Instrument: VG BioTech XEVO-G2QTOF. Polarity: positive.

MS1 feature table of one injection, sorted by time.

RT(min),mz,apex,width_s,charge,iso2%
1.23,405.005,5.5e2,8,-,-
1.23,381.079,5.2e2,8,-,-
1.23,230.990,4.5e2,9,-,-
1.23,124.039,3.6e2,4,-,-
1.23,349.955,2.7e2,7,-,-
1.23,437.975,2.6e2,12,-,-
1.24,152.056,8.0e2,4,-,-
1.24,393.979,7.1e2,6,-,-
1.24,175.022,4.0e2,13,-,-
1.24,146.094,3.4e2,2,-,-
1.24,256.082,2.9e2,4,-,-
1.24,391.965,1.8e2,4,-,-
1.24,451.991,1.6e2,4,-,-
1.24,184.983,1.4e2,14,-,-
1.25,263.952,3.3e2,6,-,-
1.25,160.100,1.9e2,3,-,-
1.25,131.088,1.8e2,6,-,-
1.25,287.979,1.5e2,4,-,-
1.26,147.028,4.9e2,4,-,-
1.26,130.967,2.6e2,10,-,-
1.26,259.960,2.4e2,3,-,-
1.26,245.946,1.4e2,9,-,-
1.27,291.949,2.9e2,9,-,-
1.27,124.042,1.7e2,9,-,-
1.27,173.959,1.5e2,4,-,-
1.27,129.055,1.3e2,8,-,-
1.28,335.937,4.1e2,11,-,-
1.28,101.025,2.9e2,11,-,-
1.29,128.107,8.5e2,5,-,-
1.29,172.060,6.8e2,5,-,-
1.29,203.049,3.6e2,5,-,-
1.29,145.051,1.9e2,12,-,-
1.29,142.048,1.4e2,6,-,-
1.29,168.063,1.4e2,4,-,-
1.32,160.096,9.0e2,5,-,-
1.32,323.974,2.4e2,5,-,-
1.32,426.017,2.2e2,5,-,-
1.32,166.086,1.5e2,5,-,-
1.34,160.133,4.3e2,7,-,-
1.34,150.057,3.8e2,8,-,-
1.34,507.032,1.7e2,7,-,-
1.35,424.145,7.4e2,9,1,-
1.35,325.103,6.0e2,6,-,-
1.35,206.047,1.9e2,7,-,-
1.35,768.115,1.9e2,6,-,-
1.35,109.026,1.4e2,8,-,-
1.35,407.005,1.4e2,12,-,-
1.37,578.101,8.2e2,5,-,-
1.37,495.076,3.9e2,7,-,-
1.37,245.110,3.3e2,10,-,-
1.37,145.047,2.6e2,4,-,-
1.37,496.077,2.4e2,5,-,-
1.37,208.058,2.4e2,10,-,-
1.37,277.040,2.3e2,5,-,-
1.37,337.196,2.3e2,9,-,-
1.37,172.977,2.0e2,4,-,-
1.37,196.062,1.6e2,6,-,-
1.37,770.109,1.4e2,7,-,-
1.39,231.099,7.4e2,7,-,-
1.39,323.979,3.2e2,9,-,-
1.39,174.074,2.8e2,9,-,-
1.39,375.015,1.6e2,7,-,-
1.41,323.987,2.0e2,10,-,-
1.41,158.965,1.7e2,7,-,-
1.44,580.128,7.1e2,8,-,-
1.44,85.045,4.4e2,7,-,-
1.44,120.065,3.0e2,16,-,-
1.44,85.028,3.0e2,13,-,-
1.44,510.049,2.9e2,8,-,-
1.44,773.176,2.8e2,6,-,-
1.44,317.025,2.8e2,8,-,-
1.44,309.171,1.9e2,10,-,-
1.44,147.077,1.7e2,11,-,-
1.44,211.061,1.6e2,10,-,-
1.45,233.982,5.2e2,9,-,-
1.45,414.047,4.4e2,9,-,-
1.45,581.124,3.5e2,7,-,-
1.45,772.147,3.2e2,8,-,-
1.45,294.005,2.7e2,13,-,-
1.45,277.033,2.7e2,4,-,-
1.45,689.111,2.6e2,8,-,-
1.45,498.087,2.0e2,7,-,-
1.45,215.972,1.8e2,10,-,-
1.47,102.055,8.9e2,13,-,-
1.47,160.110,6.5e2,6,-,-
1.47,382.020,6.1e2,15,1,-
1.47,772.158,4.6e2,8,-,-
1.47,137.044,3.4e2,6,-,-
1.47,509.041,3.2e2,3,-,-
1.47,174.053,2.7e2,5,-,-
1.47,415.052,2.6e2,7,-,-
1.47,528.221,2.1e2,6,-,-
1.47,317.014,1.3e2,8,-,-
1.48,437.967,3.8e2,5,-,-
1.48,382.034,2.0e2,7,-,-
1.48,309.163,1.8e2,12,-,-
1.48,774.159,1.4e2,5,-,-
1.49,426.009,7.3e2,9,-,-
1.49,230.994,4.8e2,4,-,-
1.49,185.126,1.3e2,8,-,-
1.51,147.030,6.8e2,12,-,-
1.51,114.056,1.7e2,11,-,-
1.53,335.941,5.0e2,6,-,-
1.53,201.955,5.0e2,10,-,-
1.53,230.990,4.8e2,7,-,-
1.53,263.955,4.8e2,7,1,-
1.53,175.023,3.4e2,10,-,-
1.53,291.955,3.1e2,6,-,-
1.54,147.028,6.2e2,9,-,-
1.54,438.982,5.0e2,7,-,-
1.54,144.065,2.2e2,16,-,-
1.58,206.104,2.6e2,12,-,-
1.58,157.098,1.4e2,18,-,-
1.59,245.115,7.1e2,11,-,-
1.59,146.081,4.9e2,8,-,-
1.59,409.020,2.0e2,8,-,-
1.59,542.064,1.7e2,5,-,-
1.59,100.041,1.4e2,7,-,-
1.59,323.971,1.3e2,10,-,-
1.60,251.140,5.9e2,8,1,-
1.60,664.133,3.8e2,7,-,-
1.60,189.092,2.8e2,9,-,-
1.61,664.113,4.1e2,7,1,-
1.61,146.127,3.5e2,8,-,-
1.61,256.130,3.0e2,7,-,-
1.61,170.084,2.8e2,4,-,-
1.61,181.052,1.8e2,3,-,-
1.61,333.063,1.8e2,10,-,-
1.61,139.094,1.5e2,6,-,-
1.61,113.962,1.4e2,3,-,-
1.61,228.969,1.4e2,5,-,-
1.63,130.022,2.0e2,27,-,-
1.63,158.004,1.6e2,5,-,-
1.63,256.126,3.0e2,3,-,-
1.63,335.934,2.3e2,4,-,-
1.63,143.958,2.0e2,9,-,-
1.64,123.055,5.0e2,9,-,-
1.64,428.035,3.6e2,11,-,-
1.64,189.097,2.9e2,11,-,-
1.64,524.061,1.9e2,6,-,-
1.65,332.564,4.2e2,12,-,-
1.65,153.036,2.8e2,7,-,-
1.65,189.035,2.5e2,5,-,-
1.65,135.944,1.5e2,8,-,-
1.66,335.947,3.1e2,2,-,-
1.66,344.084,1.4e2,4,-,-
1.67,153.040,4.9e2,9,-,-
1.67,144.101,2.1e2,2,-,-
1.67,98.984,1.8e2,6,-,-
1.67,290.131,1.6e2,3,-,-
1.67,128.951,4.7e2,8,-,-
1.67,147.026,1.8e2,6,-,-
1.67,127.037,1.7e2,6,-,-
1.68,664.128,2.4e2,5,-,-
1.68,326.208,2.0e2,6,-,-
1.71,275.015,1.7e2,4,-,-
1.71,114.054,1.4e2,8,-,-
1.71,202.950,4.3e2,16,-,-
1.71,251.144,2.2e2,2,-,-
1.71,263.958,1.8e2,4,-,-
1.72,664.115,3.6e2,4,-,-
1.72,148.060,3.1e2,9,-,-
1.72,205.033,1.6e2,6,-,-
1.73,141.958,6.8e2,13,1,-
1.73,158.001,5.1e2,8,-,-
1.73,389.114,3.6e2,4,-,-
1.73,130.010,2.0e2,5,-,-
1.73,166.059,2.0e2,5,-,-
1.73,111.004,1.5e2,8,-,-
1.73,84.046,3.7e2,5,-,-
1.73,190.070,3.4e2,3,-,-
1.73,171.029,1.6e2,11,-,-
1.73,524.053,1.4e2,3,-,-
1.74,229.154,3.7e2,9,-,-
1.74,82.029,3.6e2,3,-,-
1.74,219.047,3.2e2,3,-,-
1.76,561.228,5.8e2,4,-,-
1.76,159.029,5.0e2,9,-,-
1.76,246.098,4.5e2,6,-,-
1.76,142.122,3.8e2,4,-,-
1.76,424.143,3.4e2,3,-,-
1.76,188.054,3.0e2,7,-,-
1.76,157.095,2.4e2,6,-,-
1.76,96.960,1.7e2,22,-,-
1.76,189.041,1.6e2,4,-,-
1.76,445.178,1.3e2,7,-,-
1.77,401.189,6.9e2,8,-,-
1.77,101.024,6.1e2,5,-,-
1.77,147.042,4.7e2,3,-,-
1.77,376.197,4.0e2,3,-,-
1.77,264.105,3.7e2,5,-,-
1.77,550.175,3.6e2,3,-,-
1.77,480.213,2.4e2,8,-,-
1.77,181.097,2.3e2,8,-,-
1.77,142.126,2.1e2,4,-,-
1.77,158.046,1.7e2,8,-,-
1.77,246.104,1.6e2,7,-,-
1.77,131.033,1.6e2,10,-,-
1.77,245.085,1.4e2,6,-,-
1.78,426.160,7.6e2,7,-,-
1.78,401.195,5.3e2,9,-,-
1.78,374.140,2.7e2,8,-,-
1.78,480.191,2.4e2,7,-,-
1.78,124.073,1.6e2,5,-,-
1.78,169.099,1.4e2,7,-,-
1.78,119.049,1.4e2,5,-,-
1.80,142.050,6.3e2,7,-,-
1.80,241.150,5.4e2,8,-,-
1.80,420.216,3.6e2,5,-,-
1.80,130.086,1.8e2,13,-,-
1.80,499.205,1.6e2,8,-,-
1.80,227.139,1.4e2,8,-,-
1.81,93.069,7.9e2,5,-,-
1.81,241.157,6.4e2,11,-,-
1.81,415.206,6.2e2,8,-,-
1.81,103.053,3.7e2,6,-,-
1.81,188.058,3.3e2,6,-,-
1.81,166.071,3.2e2,6,-,-
1.81,176.090,3.1e2,11,-,-
1.81,123.044,2.9e2,14,-,-
1.81,613.151,2.8e2,5,-,-
1.81,550.164,2.5e2,7,-,-
1.81,170.082,2.3e2,9,-,-
1.81,183.111,1.7e2,6,-,-
1.85,278.123,3.1e2,5,-,-
1.85,484.222,3.0e2,6,-,-
1.85,416.199,2.6e2,5,-,-
1.85,522.221,1.6e2,7,-,-
1.85,434.206,1.6e2,8,-,-
1.86,498.198,6.1e2,8,-,-
1.86,307.589,3.3e2,8,-,-
1.86,167.072,2.7e2,7,-,-
1.86,174.115,1.7e2,10,-,-
1.87,136.062,8.5e2,4,-,-
1.87,145.049,3.5e2,14,-,-
1.87,242.625,2.0e2,6,-,-
1.87,84.044,2.0e2,16,-,-
1.87,176.037,1.3e2,10,-,-
1.88,241.155,5.3e2,8,-,-
1.88,167.067,3.7e2,4,-,-
1.89,307.087,6.0e2,6,-,-
1.89,153.054,2.9e2,6,-,-
1.89,127.037,2.4e2,10,-,-
1.89,174.021,1.8e2,5,-,-
1.89,149.059,1.7e2,4,-,-
1.91,130.966,5.7e2,18,-,-
1.91,204.089,3.6e2,8,-,-
1.91,137.061,1.6e2,18,-,-
1.91,157.014,1.5e2,7,-,-
1.91,277.971,1.4e2,8,-,-
1.91,157.047,1.3e2,15,-,-
1.92,308.092,8.4e2,7,-,-
1.92,229.156,5.1e2,7,-,-
1.92,200.165,2.8e2,7,-,-
1.92,115.041,2.6e2,4,-,-
1.92,187.076,2.5e2,2,-,-
1.92,215.969,2.3e2,7,-,-
1.92,349.953,2.1e2,9,-,-
1.92,137.045,1.9e2,7,-,-
1.92,514.228,1.6e2,8,-,-
1.92,163.045,1.6e2,4,-,-
1.93,125.023,8.9e2,6,-,-
1.93,138.055,5.7e2,7,-,-
1.93,153.018,4.9e2,5,-,-
1.93,422.011,3.4e2,6,-,-
1.93,355.077,2.2e2,7,-,-
1.93,113.963,2.1e2,9,-,-
1.93,300.108,1.4e2,6,-,-
1.97,237.089,4.5e2,10,-,-
1.97,140.036,3.7e2,7,-,-
1.97,161.042,3.6e2,7,-,-
1.97,265.153,2.0e2,6,-,-
1.97,83.012,1.6e2,6,-,-
1.97,335.080,1.5e2,9,-,-
1.98,202.951,4.0e2,18,-,-
1.98,146.060,3.0e2,3,-,-
1.98,184.060,2.6e2,5,-,-
1.98,193.072,2.1e2,8,-,-
1.98,139.038,2.0e2,10,-,-
1.98,142.085,1.9e2,10,-,-
1.98,148.056,1.6e2,10,-,-
1.98,257.113,1.4e2,6,-,-
1.99,256.155,5.2e2,7,-,-
1.99,197.081,3.7e2,7,-,-
1.99,183.067,3.5e2,2,-,-
1.99,186.954,3.2e2,9,-,-
1.99,349.085,3.1e2,9,-,-
1.99,131.070,2.4e2,11,-,-
1.99,189.041,2.0e2,9,-,-
1.99,168.065,1.8e2,13,-,-
1.99,151.038,1.3e2,3,-,-
1.99,273.108,4.9e2,5,-,-
1.99,256.149,4.1e2,10,-,-
1.99,170.082,2.7e2,5,-,-
1.99,552.182,2.1e2,7,-,-
1.99,111.018,1.9e2,14,-,-
2.00,241.152,2.0e2,3,-,-
2.00,307.582,1.8e2,7,-,-
2.00,189.121,1.7e2,8,-,-
2.02,211.060,2.6e2,7,-,-
2.02,158.061,2.6e2,5,-,-
2.02,355.095,2.5e2,7,-,-
2.02,353.084,1.9e2,5,-,-
2.02,454.643,1.8e2,6,-,-
2.02,212.089,1.8e2,8,-,-
2.02,462.646,1.7e2,9,-,-
2.02,455.153,1.3e2,6,-,-
2.03,204.069,3.8e2,4,-,-
2.03,150.055,3.4e2,9,-,-
2.03,464.243,2.5e2,3,-,-
2.03,481.106,2.2e2,4,-,-
2.03,113.060,2.0e2,4,-,-
2.03,208.063,1.8e2,9,-,-
2.03,99.081,1.8e2,5,-,-
2.03,190.051,1.5e2,12,-,-
2.04,230.104,5.9e2,4,-,-
2.04,166.086,3.7e2,11,-,-
2.04,144.065,3.2e2,6,-,-
2.04,307.079,3.0e2,9,-,-
2.04,247.106,2.1e2,8,-,-
2.04,212.096,1.7e2,5,-,-
2.04,157.051,1.6e2,13,-,-
2.06,371.143,3.7e2,5,-,-
2.06,144.063,3.5e2,6,-,-
2.06,233.982,2.6e2,3,-,-
2.06,153.041,2.3e2,3,-,-
2.06,85.028,1.7e2,12,-,-
2.06,152.053,1.5e2,5,-,-
2.07,125.064,7.6e2,11,-,-
2.07,432.220,4.6e2,5,-,-
2.07,265.118,2.5e2,4,-,-
2.07,238.108,2.0e2,5,-,-
2.07,119.034,2.0e2,5,-,-
2.07,251.133,1.9e2,7,-,-
2.08,195.112,2.9e2,8,-,-
2.08,130.050,2.6e2,5,-,-
2.08,206.118,2.4e2,6,-,-
2.08,215.140,2.3e2,5,-,-
2.08,145.080,1.7e2,7,-,-
2.08,145.048,1.6e2,16,-,-
2.08,110.019,1.6e2,12,-,-
2.08,129.055,1.5e2,6,-,-
2.11,146.166,5.3e2,6,-,-
2.11,153.015,1.4e2,5,-,-
2.12,146.089,4.5e2,7,-,-
2.12,455.653,3.0e2,15,-,-
2.12,129.137,1.7e2,2,-,-
2.12,131.066,1.6e2,4,-,-
2.13,281.114,6.4e2,7,-,-
2.13,153.055,5.2e2,6,-,-
2.13,286.138,3.7e2,5,-,-
2.13,226.072,3.5e2,5,-,-
2.13,352.233,2.6e2,5,-,-
2.13,209.042,2.0e2,2,-,-
2.13,341.132,8.6e2,2,-,-
2.13,393.224,4.8e2,3,-,-
2.13,195.062,3.0e2,5,-,-
2.13,139.077,2.9e2,6,-,-
2.13,132.071,1.6e2,5,-,-
2.13,98.983,1.4e2,5,-,-
2.14,113.059,1.8e2,5,-,-
2.14,155.035,1.5e2,2,-,-
2.15,144.100,1.6e2,5,-,-
2.15,263.093,1.6e2,10,-,-
2.15,460.209,1.5e2,4,-,-
2.15,71.084,1.4e2,5,-,-
2.16,603.221,6.2e2,6,-,-
2.16,143.032,2.6e2,6,-,-
2.16,307.087,1.9e2,5,-,-
2.16,302.065,1.5e2,3,-,-
2.16,193.101,1.5e2,5,-,-
2.16,656.140,1.4e2,4,-,-
2.16,141.054,1.3e2,12,-,-
2.17,355.104,3.9e2,9,-,-
2.17,353.092,2.5e2,3,-,-
2.17,370.241,2.3e2,2,-,-
2.17,138.056,2.0e2,8,-,-
2.17,307.127,1.4e2,6,-,-
2.18,304.166,3.7e2,5,-,-
2.18,128.952,3.1e2,12,-,-
2.18,157.049,2.6e2,6,-,-
2.18,589.253,2.2e2,5,-,-
2.18,171.996,1.6e2,9,-,-
2.20,413.198,6.0e2,6,-,-
2.20,200.129,3.6e2,5,-,-
2.20,619.226,3.0e2,11,-,-
2.20,113.964,2.7e2,6,-,-
2.20,171.991,2.1e2,22,-,-
2.21,178.048,4.1e2,6,-,-
2.24,206.047,8.8e2,9,-,-
2.24,158.081,3.3e2,9,-,-
2.24,158.000,2.3e2,7,-,-
2.24,146.590,2.0e2,10,-,-
2.24,184.063,2.0e2,6,-,-
2.24,619.258,1.7e2,13,-,-
2.25,146.166,7.1e2,12,-,-
2.25,589.239,5.4e2,7,1,-
2.25,193.072,2.4e2,11,-,-
2.25,111.021,2.0e2,8,-,-
2.25,155.115,2.0e2,7,-,-
